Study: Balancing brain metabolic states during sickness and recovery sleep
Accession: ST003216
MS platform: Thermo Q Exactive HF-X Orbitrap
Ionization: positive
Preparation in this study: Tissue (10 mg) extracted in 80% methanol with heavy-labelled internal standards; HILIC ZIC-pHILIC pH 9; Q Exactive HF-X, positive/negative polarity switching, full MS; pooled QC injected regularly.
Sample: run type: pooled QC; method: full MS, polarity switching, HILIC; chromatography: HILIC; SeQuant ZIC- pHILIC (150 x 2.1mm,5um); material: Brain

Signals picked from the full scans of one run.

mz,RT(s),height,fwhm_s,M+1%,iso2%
313.9829,416,1.1e6,23,-,-
222.0971,416,1.0e6,21,11,-
282.0830,416,5.4e5,8,-,-
97.0049,416,3.2e5,18,-,-
245.0767,417,3.4e6,9,9,-
124.1000,417,1.5e6,3,-,-
209.0558,417,1.1e6,9,-,-
155.0451,417,6.2e5,7,-,-
312.9865,417,3.3e5,23,-,-
125.0362,418,8.8e5,26,-,-
179.0451,418,3.4e5,9,-,-
198.0972,418,3.4e5,17,-,-
391.9600,419,2.6e5,33,-,-
125.0709,420,3.0e6,23,-,-
148.0968,420,1.4e6,14,-,-
713.0660,420,1.2e6,23,-,-
183.0434,420,8.1e5,10,-,-
204.0532,420,6.5e5,28,-,-
208.0451,420,4.3e5,14,-,-
228.0713,420,3.2e5,16,-,-
338.0497,420,2.6e5,19,-,-
72.0807,421,4.2e6,5,-,-
122.0811,421,2.0e6,6,-,-
715.0631,421,1.1e6,24,13,54
190.0498,421,5.8e5,144,-,-
709.0720,422,5.7e5,23,-,-
134.0448,422,2.7e5,30,-,-
130.0862,423,5.6e6,5,-,-
319.1132,423,3.2e6,10,11,-
210.0610,423,2.0e6,15,-,-
711.0690,423,1.1e6,24,-,-
84.0444,423,4.4e5,29,-,-
174.1600,423,3.7e5,11,-,-
141.0311,423,2.6e5,12,-,-
254.0802,425,7.1e5,9,-,-
198.9532,425,3.6e5,19,-,-
140.0683,425,3.0e5,7,-,-
235.0922,425,2.9e5,8,-,-
135.1015,426,2.8e6,24,-,-
152.0566,426,1.8e6,9,-,-
212.0890,426,1.5e6,36,-,-
133.0607,426,9.7e5,8,-,-
115.0501,426,4.3e5,9,-,-
241.1789,426,3.7e5,5,-,-
212.0771,426,3.4e5,12,-,-
194.1022,427,2.8e6,9,6,-
123.0967,427,1.3e6,10,-,-
203.1389,427,8.2e5,10,-,-
73.0841,427,3.8e5,10,-,-
367.1430,428,6.1e5,8,-,-
329.1737,428,3.8e5,7,-,-
335.1874,428,2.8e5,7,-,-
166.0723,429,1.2e6,15,-,-
84.0808,429,1.0e6,10,-,-
315.1579,429,7.4e5,11,-,-
118.0890,430,5.3e5,11,16,-
124.1029,430,4.5e5,10,-,-
122.0812,431,2.5e6,8,-,-
112.0869,431,1.9e6,6,-,-
162.0760,431,1.8e6,15,-,-
126.0662,431,8.3e5,5,-,-
84.0556,431,6.8e5,7,-,-
204.1229,431,6.4e5,5,-,-
335.1096,431,4.9e5,10,-,-
156.0767,431,3.8e5,5,-,-
212.1124,431,2.8e5,12,-,-
378.1325,431,2.7e5,10,-,-
160.0968,432,1.9e6,12,9,-
128.1069,434,5.0e6,20,-,-
125.0709,434,2.6e6,21,-,-
70.0651,434,1.7e6,3,-,-
282.1461,434,1.0e6,11,17,-
166.1073,434,2.6e5,27,-,-
75.0755,435,2.8e6,5,-,-
175.0577,435,5.2e5,10,-,-
258.1082,435,3.2e5,11,-,-
155.0103,436,4.9e5,8,-,-
135.1015,437,2.9e6,19,-,-
122.0946,438,1.4e6,11,-,-
240.1089,438,7.5e5,11,15,-
157.0971,439,2.5e5,16,-,-
327.1579,440,1.6e6,11,13,-
333.1718,440,1.1e6,11,-,-
231.1337,440,5.2e5,9,-,-
243.1615,440,2.9e5,7,-,-
121.0874,442,1.8e6,10,-,-
117.0675,442,1.0e6,9,-,-
237.1475,442,7.5e5,9,-,-
198.0889,443,1.8e6,15,-,-
149.1172,443,4.1e5,331,-,-
127.0753,443,3.8e5,82,-,-
163.1109,443,2.6e5,9,-,-
141.9991,444,7.6e5,8,-,-
129.1273,444,3.0e5,26,-,-
231.1702,446,2.9e6,11,12,-
116.0614,446,1.5e6,6,10,-
134.1175,446,1.1e6,15,-,-
190.1437,447,9.1e5,11,-,-
213.0156,447,5.2e5,9,-,-
107.0855,447,3.0e5,65,-,-
146.0812,448,4.9e6,9,7,-
423.1823,449,8.9e5,16,18,-
192.0655,451,1.1e6,10,-,-
250.0507,451,7.7e5,76,-,-
146.0600,451,3.1e5,11,-,-
228.0866,451,2.7e5,8,-,-
302.0996,452,4.0e5,8,-,-
391.9600,452,3.5e5,25,-,-
147.0764,452,3.4e5,17,-,-
221.0184,452,2.9e5,8,-,-
204.0980,452,2.8e5,9,-,-
199.0365,453,2.0e6,9,-,-
112.0869,453,1.3e6,5,-,-
83.0603,453,8.8e5,91,-,-
204.1230,453,6.7e5,5,-,-
110.0712,453,6.7e5,6,-,-
84.0556,453,5.0e5,8,-,-
120.0655,453,4.8e5,16,-,-
124.1000,453,3.1e5,15,-,-
156.0721,453,2.6e5,6,-,-
128.1069,454,4.8e6,18,-,-
122.0816,454,3.7e6,10,-,-
125.0709,454,2.6e6,30,-,-
786.1638,454,4.6e5,9,-,-
225.1312,454,3.4e5,69,-,-
247.1652,455,3.2e6,11,10,-
189.1233,455,2.8e6,10,9,-
203.0525,455,1.6e6,10,-,-
162.0949,455,1.2e6,5,-,-
306.0805,455,5.1e5,9,-,-
198.0972,456,1.1e6,8,-,-
145.0992,456,1.0e6,7,-,-
162.0764,456,4.5e5,11,-,-
135.1015,457,2.7e6,17,-,-
180.0866,457,1.0e6,8,-,-
143.0815,457,9.3e5,10,-,-
247.1288,457,4.4e5,11,-,-
127.0389,457,4.2e5,9,-,-
104.0617,457,2.8e5,56,-,-
162.1285,458,3.2e6,7,-,-
162.1175,458,1.5e6,9,-,-
161.5134,458,3.2e5,9,-,-
133.0607,458,3.0e5,17,-,-
350.1207,458,2.6e5,14,-,-
130.0675,460,2.6e6,5,-,-
156.0739,460,8.4e5,8,-,-
190.0821,460,3.7e5,12,-,-
429.0881,460,3.6e5,185,-,-
249.1847,460,3.6e5,29,-,-
176.0918,460,3.4e5,15,-,-
124.0869,461,5.7e6,8,-,-
224.1279,461,2.6e6,85,-,-
112.0869,461,2.5e6,7,-,-
202.1801,461,2.4e6,15,16,-
102.0913,461,1.7e6,12,-,-
126.0661,461,1.2e6,7,-,-
103.0390,461,1.1e6,11,-,-
151.0972,461,1.0e6,5,-,-
101.0709,461,7.6e5,19,-,-
206.1035,461,7.1e5,9,-,-
315.1580,461,7.0e5,45,-,-
95.0603,461,6.2e5,6,-,-
102.0662,461,5.8e5,8,-,-
162.7142,461,5.4e5,11,-,-
85.0284,461,5.4e5,14,-,-
99.0553,461,5.4e5,9,-,-
158.0925,461,4.2e5,12,-,-
111.0553,461,3.6e5,6,-,-
109.0760,461,3.6e5,11,-,-
100.0392,461,3.6e5,8,-,-
218.1031,461,3.5e5,9,-,-
178.1082,461,3.3e5,14,-,-
215.1030,461,3.2e5,12,-,-
214.1016,461,3.1e5,29,-,-
182.0622,461,2.8e5,10,-,-
98.0599,461,2.6e5,8,-,-
212.0891,462,1.3e6,21,-,-
95.0491,462,9.7e5,10,-,-
275.1346,462,9.4e5,12,-,-
196.0802,462,4.2e5,38,-,-
219.1339,462,4.0e5,8,-,-
285.0132,462,3.2e5,4,-,-
140.0107,462,3.0e5,16,-,-
193.0818,462,2.7e5,9,-,-
235.0803,462,2.5e5,56,-,-
125.0507,463,4.3e6,10,-,-
162.1155,463,3.1e6,9,-,-
119.0491,463,2.3e6,10,16,-
121.0558,463,1.9e6,11,-,-
127.0759,463,1.9e6,11,-,-
98.9841,463,1.8e6,11,-,-
149.0508,463,1.7e6,11,-,-
162.1071,463,1.7e6,8,16,-
269.0393,463,1.5e6,8,-,-
212.0699,463,1.2e6,11,-,-
162.1187,463,1.1e6,8,-,-
428.1311,463,9.7e5,8,-,-
213.0948,463,9.7e5,145,-,-
101.0693,463,9.6e5,11,-,-
430.1378,463,8.6e5,8,-,-
